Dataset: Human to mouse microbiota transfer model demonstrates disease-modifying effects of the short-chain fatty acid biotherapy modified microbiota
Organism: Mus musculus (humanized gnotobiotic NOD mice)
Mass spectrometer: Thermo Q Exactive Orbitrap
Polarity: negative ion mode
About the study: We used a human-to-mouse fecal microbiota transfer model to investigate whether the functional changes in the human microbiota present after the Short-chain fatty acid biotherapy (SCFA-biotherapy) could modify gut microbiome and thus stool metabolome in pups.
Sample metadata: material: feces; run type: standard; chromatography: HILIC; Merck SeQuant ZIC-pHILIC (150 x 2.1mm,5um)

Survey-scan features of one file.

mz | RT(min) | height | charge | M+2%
305.874 | 17.88 | 1.4e5 | - | -
428.825 | 17.88 | 1.2e5 | - | -
235.954 | 17.88 | 1.1e5 | - | -
173.957 | 17.88 | 7.1e4 | - | -
465.817 | 17.88 | 4.2e4 | - | -
289.388 | 17.88 | 3.7e4 | - | -
342.370 | 17.88 | 3.4e4 | - | -
236.406 | 17.88 | 3.0e4 | - | -
534.792 | 17.89 | 4.1e4 | - | -
100.974 | 17.89 | 3.0e4 | - | -
362.854 | 17.91 | 1.2e5 | - | -
335.851 | 17.91 | 7.1e4 | - | -
489.819 | 17.91 | 3.8e4 | - | -
351.867 | 17.91 | 3.6e4 | - | -
678.719 | 17.91 | 3.3e4 | - | -
658.722 | 17.91 | 3.1e4 | - | -
314.858 | 17.91 | 3.0e4 | - | -
98.025 | 17.91 | 3.0e4 | - | -
628.746 | 17.93 | 3.4e4 | - | -
248.413 | 17.93 | 3.2e4 | - | -
494.798 | 17.94 | 1.3e5 | - | -
272.889 | 17.94 | 4.4e4 | - | -
427.812 | 17.94 | 3.4e4 | - | -
322.862 | 17.96 | 1.3e5 | - | -
586.756 | 17.96 | 3.9e4 | - | -
94.987 | 17.96 | 3.1e4 | - | -
617.753 | 17.97 | 3.4e4 | - | -
514.794 | 17.99 | 6.2e4 | - | -
597.754 | 17.99 | 3.2e4 | - | -
539.793 | 18.01 | 4.4e4 | - | -
169.014 | 18.01 | 3.1e4 | - | -
656.744 | 18.01 | 3.0e4 | - | -
363.836 | 18.01 | 3.0e4 | - | -
462.810 | 18.02 | 4.0e4 | - | -
390.844 | 18.02 | 3.9e4 | - | -
359.359 | 18.02 | 3.1e4 | - | -
491.789 | 18.04 | 4.1e4 | - | -
413.833 | 18.04 | 3.3e4 | - | -
340.872 | 18.04 | 3.2e4 | - | -
267.909 | 18.04 | 3.1e4 | - | -
589.767 | 18.04 | 3.1e4 | - | -
408.829 | 18.05 | 7.3e4 | - | -
639.739 | 18.05 | 3.8e4 | - | -
312.901 | 18.05 | 3.8e4 | - | -
282.870 | 18.05 | 3.7e4 | - | -
628.751 | 18.05 | 3.2e4 | - | -
503.797 | 18.05 | 3.0e4 | - | -
478.829 | 18.08 | 3.0e4 | - | -
564.767 | 18.10 | 3.3e4 | - | -
484.799 | 18.10 | 3.2e4 | - | -
506.801 | 18.12 | 3.5e4 | - | -
620.758 | 18.12 | 3.0e4 | - | -
296.884 | 18.15 | 8.2e4 | - | -
536.785 | 18.15 | 5.8e4 | 2 | -
565.764 | 18.15 | 3.3e4 | - | -
252.892 | 18.16 | 1.2e5 | - | -
355.847 | 18.16 | 6.2e4 | - | -
198.954 | 18.16 | 4.7e4 | - | -
370.845 | 18.16 | 3.4e4 | - | -
638.730 | 18.16 | 3.3e4 | - | -
384.828 | 18.16 | 3.1e4 | - | -
94.987 | 18.16 | 3.0e4 | - | -
533.776 | 18.18 | 4.1e4 | - | -
642.746 | 18.18 | 3.4e4 | - | -
329.879 | 18.20 | 3.1e4 | - | -
626.733 | 18.20 | 3.0e4 | - | -
415.844 | 18.21 | 3.3e4 | - | -
692.718 | 18.21 | 3.3e4 | - | -
205.160 | 18.21 | 3.0e4 | - | -
309.384 | 18.23 | 3.2e4 | - | -
158.976 | 18.24 | 5.2e4 | - | -
351.866 | 18.26 | 3.5e4 | - | -
700.709 | 18.26 | 3.3e4 | - | -
307.869 | 18.26 | 3.0e4 | - | -
91.040 | 18.28 | 3.0e4 | - | -
628.746 | 18.28 | 3.0e4 | - | -
396.822 | 18.29 | 3.1e4 | - | -
437.809 | 18.31 | 3.6e4 | - | -
303.903 | 18.31 | 3.4e4 | - | -
583.751 | 18.31 | 3.4e4 | - | -
170.997 | 18.31 | 3.4e4 | - | -
502.784 | 18.32 | 3.2e4 | - | -
429.824 | 18.34 | 6.4e4 | - | -
620.758 | 18.34 | 5.0e4 | - | -
515.790 | 18.34 | 3.7e4 | - | -
401.838 | 18.34 | 3.4e4 | - | -
568.773 | 18.36 | 3.6e4 | - | -
146.980 | 18.36 | 3.6e4 | - | -
371.861 | 18.36 | 3.4e4 | - | -
572.753 | 18.36 | 3.3e4 | - | -
646.727 | 18.36 | 3.1e4 | - | -
462.807 | 18.37 | 3.9e4 | - | -
289.903 | 18.37 | 3.5e4 | - | -
479.796 | 18.37 | 3.4e4 | - | -
638.730 | 18.37 | 3.1e4 | - | -
211.918 | 18.37 | 3.0e4 | - | -
409.825 | 18.39 | 5.9e4 | - | -
432.832 | 18.39 | 5.8e4 | - | -
440.818 | 18.39 | 4.3e4 | - | -
451.814 | 18.39 | 3.2e4 | - | -
376.840 | 18.40 | 7.3e4 | - | -
504.795 | 18.40 | 5.0e4 | - | -
523.778 | 18.40 | 3.0e4 | - | -
379.849 | 18.42 | 6.8e4 | - | -
482.805 | 18.42 | 4.1e4 | - | -
512.782 | 18.42 | 3.8e4 | - | -
417.812 | 18.42 | 3.8e4 | - | -
385.825 | 18.42 | 3.7e4 | - | -
356.843 | 18.44 | 6.7e4 | - | -
448.805 | 18.44 | 4.1e4 | - | -
309.878 | 18.45 | 9.7e4 | - | -
370.865 | 18.45 | 7.7e4 | - | -
412.832 | 18.45 | 6.4e4 | - | -
367.839 | 18.45 | 5.2e4 | - | -
358.827 | 18.45 | 4.9e4 | - | -
384.827 | 18.45 | 4.2e4 | - | -
317.866 | 18.45 | 3.8e4 | - | -
473.805 | 18.45 | 3.7e4 | - | -
519.770 | 18.45 | 3.1e4 | - | -
387.836 | 18.47 | 5.3e4 | - | -
303.862 | 18.47 | 4.9e4 | - | -
594.745 | 18.47 | 4.1e4 | - | -
459.799 | 18.47 | 3.3e4 | - | -
540.764 | 18.47 | 3.1e4 | - | -
359.852 | 18.48 | 8.6e4 | - | -
314.858 | 18.48 | 5.0e4 | - | -
334.855 | 18.48 | 4.2e4 | - | -
447.806 | 18.48 | 4.0e4 | - | -
420.821 | 18.48 | 3.8e4 | - | -
94.991 | 18.48 | 3.3e4 | - | -
326.867 | 18.50 | 8.5e4 | - | -
530.766 | 18.50 | 4.3e4 | - | -
436.837 | 18.52 | 5.6e4 | - | -
552.757 | 18.52 | 3.4e4 | - | -
306.870 | 18.53 | 1.1e5 | - | -
486.783 | 18.53 | 4.9e4 | - | -
405.820 | 18.53 | 4.9e4 | - | -
282.897 | 18.53 | 4.7e4 | - | -
337.861 | 18.53 | 4.1e4 | - | -
250.880 | 18.53 | 3.4e4 | - | -
520.771 | 18.53 | 3.0e4 | - | -
487.781 | 18.53 | 3.0e4 | - | -
352.841 | 18.55 | 4.4e4 | - | -
476.784 | 18.55 | 3.3e4 | - | -
245.900 | 18.55 | 3.1e4 | - | -
349.831 | 18.57 | 3.4e4 | - | -
508.773 | 18.58 | 3.9e4 | - | -
154.913 | 18.58 | 3.8e4 | - | -
427.810 | 18.58 | 3.5e4 | - | -
223.910 | 18.60 | 4.6e4 | - | -
395.822 | 18.60 | 4.5e4 | - | -
434.799 | 18.61 | 3.7e4 | - | -
482.759 | 18.61 | 3.7e4 | - | -
328.860 | 18.61 | 3.0e4 | - | -
326.848 | 18.63 | 4.5e4 | - | -
308.863 | 18.63 | 4.0e4 | - | -
369.830 | 18.63 | 3.8e4 | - | -
566.730 | 18.65 | 3.6e4 | - | -
262.869 | 18.66 | 3.8e4 | - | -
384.807 | 18.66 | 3.0e4 | - | -
158.009 | 18.68 | 4.4e4 | - | -
395.797 | 18.68 | 3.9e4 | - | -
458.773 | 18.68 | 3.9e4 | - | -
332.841 | 18.68 | 3.4e4 | - | -
473.776 | 18.68 | 3.1e4 | - | -
136.940 | 18.69 | 1.2e5 | - | -
174.908 | 18.69 | 1.0e5 | - | -
460.769 | 18.69 | 4.0e4 | - | -
278.871 | 18.69 | 3.4e4 | - | -
509.748 | 18.69 | 3.1e4 | - | -
318.863 | 18.69 | 3.1e4 | - | -
277.861 | 18.69 | 3.0e4 | - | -
300.865 | 18.71 | 1.3e5 | - | -
330.842 | 18.71 | 8.4e4 | - | -
544.737 | 18.71 | 5.4e4 | - | -
680.653 | 18.71 | 5.0e4 | - | -
149.009 | 18.71 | 4.5e4 | - | -
359.832 | 18.71 | 4.2e4 | - | -
367.814 | 18.71 | 4.0e4 | - | -
497.766 | 18.71 | 3.5e4 | - | -
388.808 | 18.71 | 3.5e4 | - | -
312.861 | 18.71 | 3.0e4 | - | -
96.948 | 18.72 | 8.4e4 | - | -
456.809 | 18.72 | 8.2e4 | - | -
377.815 | 18.72 | 4.2e4 | - | -
434.781 | 18.72 | 3.9e4 | - | -
339.828 | 18.72 | 3.5e4 | - | -
449.776 | 18.72 | 3.1e4 | - | -
518.729 | 18.72 | 3.1e4 | - | -
480.784 | 18.72 | 3.0e4 | - | -
358.843 | 18.74 | 1.3e5 | - | -
232.874 | 18.74 | 1.1e5 | - | -
328.827 | 18.74 | 7.1e4 | - | -
274.855 | 18.74 | 5.5e4 | - | -
522.751 | 18.74 | 5.2e4 | - | -
450.792 | 18.74 | 4.9e4 | - | -
658.669 | 18.74 | 4.7e4 | - | -
259.878 | 18.74 | 3.6e4 | - | -
459.772 | 18.74 | 3.4e4 | - | -
442.796 | 18.74 | 3.4e4 | - | -
